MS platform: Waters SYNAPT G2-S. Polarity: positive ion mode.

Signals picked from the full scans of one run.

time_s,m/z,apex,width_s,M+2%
258,130.050,7.5e2,6,-
258,109.065,6.7e2,6,-
258,270.169,5.9e2,7,-
258,135.081,5.8e2,8,-
258,237.160,5.2e2,5,-
258,372.970,4.5e2,22,-
258,358.129,4.2e2,5,-
258,247.108,3.7e2,10,-
260,308.147,4.6e3,5,-
260,237.147,1.4e3,6,-
260,167.107,1.4e3,5,-
260,351.017,1.3e3,31,-
260,137.133,9.1e2,6,-
260,207.100,7.5e2,7,-
260,195.137,6.2e2,9,-
260,249.150,5.6e2,5,-
260,181.122,5.3e2,5,-
260,415.195,4.9e2,7,-
260,295.155,4.1e2,10,-
260,211.133,3.9e2,6,-
260,181.086,3.8e2,6,-
260,293.134,3.6e2,8,-
261,328.212,6.9e2,5,-
261,286.106,5.6e2,5,-
261,253.141,3.7e2,8,-
262,268.154,1.3e3,9,-
262,299.128,1.1e3,5,-
262,379.137,8.9e2,5,-
262,151.112,8.3e2,7,-
262,264.124,7.7e2,8,-
262,163.076,7.2e2,5,-
262,250.144,6.7e2,7,-
262,281.117,6.5e2,5,-
262,226.076,4.8e2,4,-
262,218.119,4.5e2,4,-
262,195.102,4.3e2,5,-
262,497.141,4.1e2,4,-
262,363.106,3.5e2,4,-
263,290.136,7.5e2,4,-
263,193.123,4.1e2,11,-
